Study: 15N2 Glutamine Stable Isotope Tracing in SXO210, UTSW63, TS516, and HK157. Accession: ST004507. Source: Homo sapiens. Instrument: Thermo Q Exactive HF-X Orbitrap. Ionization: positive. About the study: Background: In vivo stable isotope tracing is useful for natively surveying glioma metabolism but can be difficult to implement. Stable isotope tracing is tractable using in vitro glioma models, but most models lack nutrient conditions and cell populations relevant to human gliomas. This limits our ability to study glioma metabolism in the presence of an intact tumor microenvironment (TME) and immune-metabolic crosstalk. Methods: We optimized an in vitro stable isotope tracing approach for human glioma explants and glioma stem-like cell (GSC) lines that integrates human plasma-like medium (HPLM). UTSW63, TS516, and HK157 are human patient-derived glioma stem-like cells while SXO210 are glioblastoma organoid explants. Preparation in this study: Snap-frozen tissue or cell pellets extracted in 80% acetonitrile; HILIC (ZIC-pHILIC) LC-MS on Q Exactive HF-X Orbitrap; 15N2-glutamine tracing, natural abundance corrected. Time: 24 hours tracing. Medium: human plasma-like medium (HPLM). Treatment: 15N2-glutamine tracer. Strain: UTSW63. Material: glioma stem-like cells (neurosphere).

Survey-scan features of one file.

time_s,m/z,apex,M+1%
821,178.986,3.2e4,-
821,315.066,3.1e4,-
821,169.133,2.9e4,-
821,353.933,2.4e4,-
823,91.054,2.2e5,-
823,299.977,1.1e5,-
823,317.987,9.0e4,-
823,296.925,7.5e4,-
823,117.102,6.3e4,-
823,168.945,3.6e4,-
823,172.116,3.2e4,-
823,124.085,2.9e4,-
823,118.083,2.4e4,-
824,227.060,1.4e5,-
824,353.954,1.1e5,-
824,405.198,6.1e4,-
824,164.091,4.2e4,-
824,294.876,3.7e4,-
824,123.079,3.1e4,-
824,186.081,2.9e4,-
824,393.907,2.6e4,-
824,365.205,2.3e4,-
824,293.097,2.2e4,-
824,184.073,2.2e4,-
825,264.010,1.1e5,-
825,190.107,8.6e4,-
825,170.096,6.8e4,-
825,197.016,5.3e4,-
825,373.097,4.6e4,-
825,339.969,3.6e4,-
825,236.997,3.1e4,-
825,545.996,2.6e4,-
825,275.922,2.3e4,-
825,149.059,2.3e4,-
825,235.079,2.2e4,-
825,138.135,2.0e4,-
826,431.083,1.5e5,26
826,225.042,1.3e5,-
826,194.117,1.3e5,-
826,359.027,7.7e4,-
826,118.068,4.8e4,-
826,652.839,4.6e4,-
826,356.891,3.6e4,-
826,122.096,3.3e4,-
826,112.075,2.9e4,-
826,390.981,2.7e4,-
826,204.097,2.5e4,-
826,151.096,2.3e4,-
826,112.039,1.9e4,-
827,203.060,1.0e5,-
827,195.087,4.0e4,-
827,281.050,3.7e4,-
827,281.037,3.5e4,-
827,722.741,3.0e4,-
827,175.089,2.9e4,-
827,107.085,2.4e4,-
828,494.848,4.5e4,-
828,241.091,2.3e4,-
828,156.990,2.0e4,-
830,404.175,4.0e4,-
830,222.054,3.4e4,-
830,517.863,2.7e4,-
830,263.026,2.2e4,-
831,311.943,1.4e5,-
831,262.976,4.9e4,-
831,260.906,4.0e4,-
831,178.986,3.7e4,-
831,110.060,3.3e4,-
831,208.934,3.2e4,-
831,89.107,3.1e4,-
831,263.081,3.1e4,-
831,139.987,2.5e4,-
831,120.011,2.3e4,-
831,420.922,2.2e4,-
832,352.936,3.7e4,-
832,387.149,3.0e4,-
832,373.954,3.0e4,-
832,164.929,2.6e4,-
832,276.977,2.4e4,-
832,378.873,2.3e4,-
832,132.084,1.9e4,-
833,138.057,1.1e5,-
833,72.081,7.5e4,-
833,456.811,3.3e4,-
833,186.029,3.1e4,-
833,141.065,2.7e4,-
833,149.059,2.1e4,-
833,536.817,1.9e4,-
834,240.010,2.6e5,-
834,393.946,2.3e5,-
834,430.086,2.0e5,-
834,124.039,7.4e4,-
834,465.142,6.8e4,-
834,180.044,6.1e4,-
834,570.788,5.7e4,-
834,187.126,4.7e4,-
834,158.153,4.6e4,-
834,194.102,3.6e4,-
834,223.000,3.1e4,-
835,453.878,6.7e4,-
835,356.068,3.4e4,-
835,393.907,3.2e4,-
835,365.206,2.9e4,-
835,82.026,2.8e4,-
835,294.876,2.4e4,-
835,602.778,2.1e4,-
837,144.065,6.1e4,-
837,77.071,4.1e4,-
837,85.051,3.5e4,-
837,124.085,3.4e4,-
837,786.781,3.3e4,-
837,328.160,2.9e4,-
837,510.821,2.7e4,-
837,312.943,2.3e4,-
837,228.195,2.2e4,-
838,138.057,1.5e5,-
838,358.959,7.4e4,-
838,109.076,4.4e4,-
838,526.811,3.7e4,-
838,386.152,3.5e4,-
838,533.837,2.3e4,-
838,455.812,2.3e4,-
839,216.011,7.2e4,-
839,377.933,6.3e4,-
839,297.959,6.3e4,-
839,536.858,4.8e4,-
839,360.864,4.3e4,-
839,159.112,3.3e4,-
839,440.835,3.1e4,-
839,151.096,2.3e4,-
839,276.195,2.0e4,-
840,367.910,9.4e4,-
840,357.980,6.7e4,-
840,372.099,6.1e4,-
840,222.984,4.6e4,-
840,299.060,4.1e4,-
840,120.023,3.6e4,-
840,122.074,3.1e4,-
840,127.050,2.1e4,-
840,628.379,2.0e4,-
841,298.993,1.1e5,-
841,355.068,1.0e5,-
841,375.901,6.2e4,-
841,495.881,5.7e4,-
841,166.051,3.0e4,-
841,129.102,2.9e4,-
841,115.094,2.8e4,-
841,139.050,2.6e4,-
841,460.821,2.6e4,-
842,335.943,2.2e5,19
842,275.977,2.1e5,-
842,668.813,4.3e4,-
842,252.048,3.9e4,-
842,150.026,3.6e4,-
842,395.943,3.0e4,-
842,449.111,2.9e4,-
842,466.138,2.8e4,-
842,108.044,2.6e4,-
842,97.064,2.4e4,-
842,157.097,2.4e4,-
842,650.393,2.1e4,-
842,390.981,2.0e4,-
842,371.117,2.0e4,-
844,132.076,8.7e4,-
844,158.012,4.3e4,-
844,87.044,3.0e4,-
844,112.112,2.0e4,-
845,352.920,1.0e5,-
845,120.047,8.6e4,-
845,214.090,8.5e4,-
845,315.078,7.9e4,-
845,357.925,5.7e4,-
845,316.953,5.3e4,-
845,552.832,4.9e4,-
845,251.053,4.6e4,-
845,307.017,4.6e4,-
845,177.086,3.1e4,-
845,398.849,2.8e4,-
845,338.936,2.7e4,-
846,464.141,2.4e5,-
846,810.739,4.2e4,-
846,510.837,3.1e4,-
846,365.206,3.0e4,-
847,554.814,7.0e4,-
847,394.874,4.1e4,-
847,209.012,3.0e4,-
847,148.060,2.1e4,-
847,479.888,2.0e4,-
848,138.058,1.0e5,-
848,394.946,3.8e4,-
848,151.096,3.2e4,-
848,318.933,2.9e4,-
848,124.058,2.7e4,-
848,330.072,2.7e4,-
848,416.912,2.3e4,-
849,86.060,1.5e5,-
849,224.838,7.3e4,-
849,403.178,4.8e4,-
849,171.131,3.9e4,-
849,355.010,2.8e4,-
